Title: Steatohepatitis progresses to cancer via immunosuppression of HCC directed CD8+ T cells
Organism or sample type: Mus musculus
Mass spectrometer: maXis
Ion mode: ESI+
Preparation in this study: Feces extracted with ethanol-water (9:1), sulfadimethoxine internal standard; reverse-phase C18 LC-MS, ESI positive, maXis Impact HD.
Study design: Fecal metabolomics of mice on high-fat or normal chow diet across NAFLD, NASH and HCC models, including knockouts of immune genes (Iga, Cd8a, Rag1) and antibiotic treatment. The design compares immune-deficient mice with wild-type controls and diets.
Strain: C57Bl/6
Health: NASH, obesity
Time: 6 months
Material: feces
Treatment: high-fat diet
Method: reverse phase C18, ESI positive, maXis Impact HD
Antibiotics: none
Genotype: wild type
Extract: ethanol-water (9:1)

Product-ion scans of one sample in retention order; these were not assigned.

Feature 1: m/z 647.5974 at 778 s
99.045:19 122.025:27 131.080:20 135.119:19 179.035:23 190.168:19 191.131:19 201.153:20 215.090:19 238.237:24 241.103:21 277.227:22 285.256:19 307.264:53 333.264:21 335.290:999 336.294:191 337.301:22 363.239:22 376.288:22 383.011:21 580.587:21 611.508:20 630.521:28 644.439:23 644.495:33 645.505:203 645.601:21

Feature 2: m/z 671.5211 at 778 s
111.117:42 113.096:27 117.084:32 125.128:35 136.083:27 137.093:26 137.130:28 190.128:27 207.134:65 226.142:27 261.218:30 263.160:80 280.295:35 303.203:31 307.197:49 331.268:30 353.255:33 361.303:76 364.257:31 365.254:27 632.479:26 668.526:33 668.580:33 669.415:35 669.443:46 669.510:264 669.606:28 671.521:999

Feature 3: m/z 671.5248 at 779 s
96.090:41 147.116:34 151.145:38 152.117:49 185.058:57 203.103:37 244.208:41 247.164:44 263.223:49 264.178:40 282.278:46 295.120:34 345.242:38 347.261:54 348.188:36 349.275:46 361.172:37 361.301:41 465.361:41 510.526:38 652.498:40 653.543:38 668.493:136 669.362:49 669.442:126 669.507:778 669.599:36 671.519:999

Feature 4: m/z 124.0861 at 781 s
80.046:39 124.086:999

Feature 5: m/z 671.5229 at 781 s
80.946:56 93.067:46 96.091:64 123.113:52 165.086:56 188.150:46 194.124:61 239.143:44 242.074:49 247.170:46 249.108:59 266.269:46 267.126:49 271.203:46 275.155:57 281.166:46 313.272:61 319.232:52 356.189:49 451.348:56 653.579:54 668.487:44 668.521:82 668.621:77 669.418:146 669.504:771 669.573:74 671.519:999

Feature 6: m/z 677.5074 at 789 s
119.083:13 133.098:19 151.115:21 153.119:14 167.073:13 197.077:22 213.041:15 252.239:18 286.238:14 293.248:13 348.242:42 396.287:23 435.283:33 572.462:24 590.473:40 591.471:27 615.515:14 643.564:18 657.524:14 659.491:34 661.516:15 663.438:24 674.037:14 674.525:51 674.565:70 675.514:46 675.548:43 677.510:999

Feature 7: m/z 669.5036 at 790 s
187.075:43 189.112:43 203.104:63 240.203:48 243.208:49 280.266:73 285.228:48 307.259:51 308.258:197 309.278:57 326.263:58 335.292:66 355.082:49 357.276:80 364.244:47 525.477:45 550.477:66 585.514:45 630.453:70 632.514:47 635.473:54 649.088:62 655.514:135 666.589:60 666.633:83 667.438:54 667.492:276 669.507:999

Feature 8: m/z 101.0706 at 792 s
100.070:128 100.089:89 101.070:999

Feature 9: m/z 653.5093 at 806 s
123.118:53 148.090:29 161.091:25 173.090:41 189.126:36 199.097:25 207.137:25 259.199:37 273.183:47 293.250:29 303.184:35 329.212:42 343.238:29 344.232:59 346.242:113 347.250:32 587.518:36 632.616:32 633.540:35 635.556:30 639.609:34 650.482:38 650.539:26 650.573:26 650.652:47 651.412:53 651.498:608 653.510:999

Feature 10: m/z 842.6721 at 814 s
125.001:51 184.072:740 185.074:163 252.269:88 255.066:61 264.228:52 264.270:150 265.107:46 282.279:283 283.279:78 300.287:131 318.300:45 319.306:52 380.360:50 422.358:77 644.591:71 646.595:45 662.596:380 663.625:153 680.619:999 681.620:412 682.621:73 838.631:124 839.472:51 839.635:212 840.253:81 840.637:75 842.674:171

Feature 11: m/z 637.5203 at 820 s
83.052:61 87.046:76 93.071:71 97.066:66 101.072:120 112.125:97 132.088:82 138.133:66 161.028:79 165.161:61 175.144:66 245.067:87 254.291:61 266.291:66 284.236:64 297.265:87 309.271:135 330.253:423 363.363:61 405.405:64 529.494:79 545.485:97 596.265:82 634.443:74 634.496:189 635.483:79 635.518:191 637.515:999

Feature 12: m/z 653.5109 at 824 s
109.098:25 135.082:27 141.125:28 160.978:25 180.107:30 228.757:27 264.262:96 265.256:29 275.161:46 282.275:148 300.288:45 307.259:69 308.236:26 308.260:34 324.206:31 345.236:66 346.246:113 373.275:31 423.317:35 468.347:26 495.307:35 608.433:35 609.414:43 632.639:34 638.613:71 640.610:29 651.493:471 653.513:999

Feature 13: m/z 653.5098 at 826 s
149.138:18 191.145:30 247.167:43 248.173:23 259.202:27 264.272:41 275.158:21 282.273:61 301.289:23 307.266:86 314.067:17 315.193:19 332.178:23 344.234:20 346.249:65 347.241:29 349.262:22 357.282:18 505.425:18 569.495:22 586.450:25 634.568:19 638.610:27 639.534:23 650.601:18 651.382:20 651.494:294 653.508:999

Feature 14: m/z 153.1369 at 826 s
111.086:97 153.139:999

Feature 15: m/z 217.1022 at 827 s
135.114:70 174.959:99 177.101:53 188.107:115 217.101:999

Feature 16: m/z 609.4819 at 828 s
101.076:36 115.112:45 172.996:30 180.042:39 195.135:61 200.161:40 222.202:51 241.106:37 241.142:33 241.180:74 263.158:33 264.267:65 269.039:30 330.254:55 331.253:40 347.294:37 362.238:34 383.179:32 395.343:41 421.230:33 475.472:36 491.463:37 568.409:33 591.502:37 606.382:37 606.611:41 607.464:95 609.484:999

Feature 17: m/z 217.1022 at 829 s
118.058:62 135.922:44 174.957:33 200.198:67 217.103:999

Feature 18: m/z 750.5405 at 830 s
133.102:167 147.117:84 164.007:392 184.073:695 187.147:84 203.178:117 262.236:88 269.226:172 281.279:88 292.300:115 341.320:84 361.270:999 362.277:170 387.291:141 390.276:361 391.269:90 606.505:130 606.569:84 609.520:290 610.531:189 703.467:132 704.473:136 746.512:297 746.607:202 747.521:737 747.610:306 748.507:180 750.550:838

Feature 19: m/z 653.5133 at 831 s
149.096:11 179.104:9 193.118:9 233.149:29 236.136:11 243.212:10 247.164:13 259.209:11 261.219:9 264.266:25 277.176:9 303.198:11 307.262:52 308.261:28 345.242:13 346.248:64 347.251:10 363.328:11 427.359:13 615.515:12 615.547:11 633.541:11 634.627:11 635.626:9 650.010:11 650.520:9 651.497:78 653.514:999

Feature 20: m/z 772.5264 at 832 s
105.069:57 120.965:85 133.098:93 146.984:93 164.007:100 184.072:365 330.261:57 463.220:84 587.453:56 609.485:185 609.523:123 610.516:133 631.517:165 632.512:64 635.513:82 649.528:61 729.485:328 730.484:152 768.488:252 768.560:84 768.597:108 769.491:246 769.549:85 769.622:102 769.682:84 770.486:103 770.606:84 772.531:999

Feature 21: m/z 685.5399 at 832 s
129.133:25 135.112:30 148.050:29 163.144:32 264.265:30 266.250:22 271.281:22 282.283:45 283.278:36 300.287:27 307.258:21 313.274:50 347.244:21 372.099:24 373.283:24 390.288:26 456.391:21 648.624:27 649.636:23 651.498:30 666.655:59 667.648:22 682.464:24 682.556:50 682.649:68 683.547:91 683.641:64 685.541:999

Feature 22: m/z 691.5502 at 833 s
81.064:15 102.128:16 118.095:22 184.074:32 187.145:15 201.135:17 219.209:15 249.110:15 269.199:17 289.197:18 353.268:52 360.273:19 495.254:18 549.502:18 560.513:44 564.463:20 630.124:18 631.478:22 632.466:20 643.418:16 643.571:15 655.553:20 657.491:15 687.568:20 688.494:15 688.559:82 689.565:60 691.551:999

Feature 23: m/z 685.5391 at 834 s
82.074:21 125.137:23 227.231:18 231.127:18 239.236:21 247.167:18 258.247:19 259.251:20 264.271:65 282.280:75 283.283:50 287.309:18 297.274:19 301.240:18 313.270:42 318.303:18 373.274:25 384.387:20 440.372:18 485.407:19 632.454:25 646.224:22 665.540:24 666.650:40 667.648:35 683.513:44 683.629:27 685.536:999

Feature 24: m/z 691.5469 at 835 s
83.085:39 125.099:38 198.975:35 217.931:34 223.130:75 254.246:42 267.199:39 285.275:33 305.251:34 307.261:34 313.220:45 314.253:42 315.278:57 329.242:33 353.265:46 355.112:47 509.510:42 631.468:79 655.528:46 657.486:60 661.270:37 687.553:35 688.562:142 688.625:80 689.395:47 689.451:117 689.569:207 691.547:999

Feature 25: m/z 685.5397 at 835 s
83.051:22 137.140:37 159.037:27 172.104:22 195.109:26 223.128:27 254.274:40 263.163:28 264.268:35 270.277:39 282.281:29 283.269:25 285.217:26 300.284:29 311.263:22 313.279:33 331.283:32 453.407:28 631.479:23 647.438:28 647.605:29 666.631:33 667.636:45 682.495:32 682.550:38 682.644:28 683.544:90 685.536:999

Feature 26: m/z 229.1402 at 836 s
81.043:62 212.130:68 229.143:999

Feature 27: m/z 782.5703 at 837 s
86.098:22 146.981:193 180.141:17 184.072:633 185.079:29 191.180:15 195.001:16 200.121:19 259.119:17 485.402:16 577.519:117 579.535:27 599.508:129 600.499:41 601.503:18 611.505:21 641.582:21 711.551:26 723.442:17 723.495:178 724.497:79 725.454:16 778.530:17 779.546:74 780.506:34 780.579:39 780.640:19 782.570:999

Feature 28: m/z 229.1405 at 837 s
101.862:95 119.973:66 186.979:55 189.105:72 201.131:55 213.127:52 229.138:999

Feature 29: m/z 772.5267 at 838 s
120.967:79 121.098:33 133.102:47 138.975:32 164.007:277 176.998:32 184.076:91 215.179:44 264.267:32 463.226:110 609.540:59 610.523:32 631.505:144 631.560:38 632.513:48 633.526:32 635.499:42 711.512:42 729.487:322 730.485:114 768.493:77 768.590:112 769.497:90 769.523:79 769.586:169 770.586:103 770.664:45 772.531:999

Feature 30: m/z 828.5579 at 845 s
131.083:84 146.981:91 176.990:64 184.075:220 213.114:56 519.813:60 550.311:56 623.504:93 645.479:346 646.489:146 647.503:84 649.513:167 650.509:82 659.636:67 683.595:73 684.923:60 756.564:87 761.553:82 762.593:106 769.483:191 770.496:233 779.707:58 801.218:69 824.648:182 825.541:166 825.629:104 826.518:69 828.555:999

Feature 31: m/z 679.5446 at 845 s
81.073:32 90.058:39 164.009:39 166.125:36 196.133:36 206.126:36 241.187:37 262.254:38 289.174:50 290.254:34 307.257:55 355.185:35 370.780:34 476.410:31 537.486:79 609.490:43 613.517:67 617.550:30 641.552:49 642.552:42 675.534:38 676.544:43 676.624:115 677.406:59 677.448:113 677.532:63 677.598:58 679.548:999

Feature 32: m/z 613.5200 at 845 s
81.068:58 95.086:43 119.094:52 121.102:72 137.094:36 139.115:48 153.130:41 165.087:46 195.157:37 211.181:41 219.210:35 282.277:57 309.276:36 310.281:35 403.359:42 443.399:36 471.380:88 493.502:51 494.512:36 595.533:42 596.450:37 596.557:68 610.292:52 610.493:236 610.593:45 611.390:70 611.500:624 613.523:999

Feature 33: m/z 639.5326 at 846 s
109.103:98 135.114:57 137.092:59 138.103:50 175.151:90 199.030:71 215.186:71 241.184:46 252.267:50 264.270:151 273.159:52 273.911:57 275.271:55 300.293:103 310.293:57 311.289:50 330.256:256 431.431:63 501.476:59 547.514:98 548.517:82 555.509:48 618.617:119 619.595:88 636.514:159 637.518:999 637.619:55 639.534:827

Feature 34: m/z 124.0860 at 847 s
82.064:19 124.086:999

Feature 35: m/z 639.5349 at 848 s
95.085:65 96.090:32 163.146:35 170.802:32 246.240:34 250.253:44 264.272:35 266.250:35 273.179:56 282.282:80 300.284:31 323.194:34 330.250:190 397.320:55 501.450:49 502.473:32 554.518:67 572.564:42 593.520:38 607.427:35 618.612:44 636.458:31 636.501:54 636.536:55 637.295:44 637.443:77 637.515:649 639.529:999

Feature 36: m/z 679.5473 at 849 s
115.961:9 133.102:9 161.099:9 179.172:8 182.153:12 232.070:8 287.118:10 335.295:15 339.250:15 365.302:9 380.347:10 527.787:8 533.298:10 537.481:28 562.510:9 563.507:8 585.505:10 609.476:8 613.523:14 615.540:11 618.520:11 619.481:15 676.507:14 676.589:16 677.446:11 677.515:28 677.611:18 679.546:999

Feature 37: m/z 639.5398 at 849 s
81.068:45 142.940:63 157.107:54 186.164:57 197.887:48 217.149:75 227.200:61 264.271:189 317.161:48 330.253:270 331.260:97 385.341:46 401.341:52 438.343:48 473.465:88 483.470:59 502.469:71 547.514:88 574.553:46 575.540:63 607.482:59 621.527:79 622.596:61 636.525:107 637.304:86 637.387:70 637.519:978 639.533:999

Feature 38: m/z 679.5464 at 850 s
99.079:11 117.091:9 138.064:9 175.010:12 251.215:9 265.259:8 292.301:8 307.254:18 326.282:9 339.246:10 390.284:10 422.362:8 445.208:9 464.736:8 537.502:10 562.516:10 609.489:9 613.514:14 616.527:9 629.523:10 663.864:9 676.468:8 676.560:14 676.604:11 677.411:15 677.452:19 677.516:18 679.545:999

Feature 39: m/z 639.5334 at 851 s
81.071:43 97.062:23 118.997:26 148.122:27 161.081:24 219.209:40 221.190:29 259.247:26 293.225:25 312.269:28 330.251:92 332.259:41 366.317:25 367.368:34 407.254:29 511.451:29 547.514:59 554.522:35 575.502:27 584.673:31 617.415:38 618.611:30 619.544:32 621.554:43 636.427:32 636.501:88 637.519:786 639.534:999

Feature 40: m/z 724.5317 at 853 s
105.076:163 119.085:163 137.127:145 164.005:226 184.075:217 266.269:167 279.261:203 297.104:136 361.272:366 362.276:294 364.259:425 478.371:194 484.287:131 502.512:149 542.472:190 542.503:348 544.494:181 653.500:221 656.514:176 661.524:240 666.494:158 667.488:176 676.490:194 685.520:163 686.537:185 721.463:258 722.583:303 724.529:999

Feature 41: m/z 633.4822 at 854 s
133.100:70 163.111:64 187.147:50 201.154:53 217.147:52 227.101:78 235.212:52 263.243:76 264.279:55 289.212:59 309.274:140 323.263:78 330.252:97 334.267:64 372.372:50 431.383:61 562.538:50 585.486:128 592.477:56 615.531:59 629.501:56 629.944:64 630.527:151 630.968:76 631.396:102 631.463:373 631.520:299 633.480:999

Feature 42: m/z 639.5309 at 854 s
97.100:16 180.109:17 185.153:27 247.118:18 273.178:17 290.182:17 311.280:17 317.146:22 330.246:43 331.248:33 360.928:26 382.386:18 385.312:16 471.447:26 501.468:18 503.518:16 520.527:22 547.514:56 571.485:16 574.535:52 607.467:58 619.561:25 621.549:62 635.509:17 636.487:63 636.543:34 637.514:325 639.530:999

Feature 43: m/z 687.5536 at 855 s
90.981:36 96.920:36 227.056:36 263.237:35 264.261:48 299.253:45 306.194:60 307.292:33 322.210:33 326.157:41 330.245:42 487.388:36 490.551:32 580.307:42 587.476:33 595.506:33 610.492:48 621.479:44 629.782:39 633.497:63 633.886:39 654.487:47 679.168:44 681.266:33 684.558:69 684.601:44 685.540:401 687.559:999

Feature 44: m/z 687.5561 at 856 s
101.072:31 132.986:37 149.097:37 164.028:51 221.006:35 255.097:50 264.265:39 267.134:35 283.164:32 485.359:42 545.426:34 546.437:39 561.190:47 561.419:42 619.506:35 620.435:60 632.553:55 634.506:66 639.541:39 640.595:42 655.543:34 671.041:56 684.386:34 684.568:124 685.385:40 685.430:76 685.534:394 687.552:999

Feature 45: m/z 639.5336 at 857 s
83.089:30 119.085:16 137.136:18 142.024:16 180.109:25 217.075:18 245.229:31 247.233:21 287.185:20 328.231:24 330.249:81 331.257:29 332.271:17 357.281:26 430.002:17 473.469:16 501.467:32 539.478:26 547.498:56 574.520:87 607.465:27 621.557:69 622.555:29 636.489:59 637.427:34 637.518:484 637.595:26 639.534:999

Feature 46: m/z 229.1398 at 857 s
119.950:83 119.971:83 130.969:77 145.951:107 163.964:70 186.978:60 205.994:47 229.142:999

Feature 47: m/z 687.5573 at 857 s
105.070:32 118.000:24 119.088:21 179.135:31 223.131:48 229.063:26 265.895:21 268.118:23 302.274:27 310.238:44 405.299:28 566.479:35 569.499:36 612.094:22 620.343:31 644.612:24 651.427:22 651.490:30 667.448:28 667.571:24 684.485:23 684.542:51 684.637:27 685.446:37 685.547:183 685.730:25 685.886:38 687.551:999

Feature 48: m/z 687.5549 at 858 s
83.048:17 95.083:15 101.073:17 116.078:18 145.099:24 199.136:28 223.102:17 223.122:14 256.132:18 258.165:15 295.242:15 308.260:18 309.291:14 487.418:15 521.483:16 528.495:15 575.133:18 575.528:14 619.466:19 633.476:19 640.457:18 651.489:17 684.517:23 684.564:67 684.807:15 685.439:34 685.541:158 687.554:999

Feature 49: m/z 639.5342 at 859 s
106.063:32 110.034:35 151.117:29 154.128:23 223.166:26 273.175:30 330.250:30 331.251:43 332.270:29 333.232:33 333.273:25 362.244:22 397.350:27 460.444:22 467.781:31 527.485:23 529.501:24 547.515:69 548.526:22 551.479:22 581.456:28 607.456:23 619.566:42 629.966:25 636.556:25 637.436:45 637.518:717 639.534:999

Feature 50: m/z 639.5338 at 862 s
155.098:29 170.991:42 199.032:36 231.053:37 243.179:45 263.169:31 264.268:34 273.183:31 274.192:43 305.304:31 325.128:45 330.253:191 346.254:31 357.278:39 399.384:32 501.466:70 519.520:80 523.487:40 539.494:37 547.508:52 608.459:31 611.507:46 625.576:56 636.498:43 637.289:71 637.437:65 637.526:545 639.536:999

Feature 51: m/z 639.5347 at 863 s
110.066:25 135.119:35 151.146:30 205.195:38 261.254:27 283.261:44 284.010:27 330.254:93 331.251:70 348.273:28 389.330:33 459.299:27 483.456:30 491.417:35 501.467:63 503.479:25 508.924:25 513.511:27 547.526:27 573.524:33 575.519:25 600.994:29 620.593:36 636.447:36 636.499:74 636.563:33 637.515:643 639.534:999
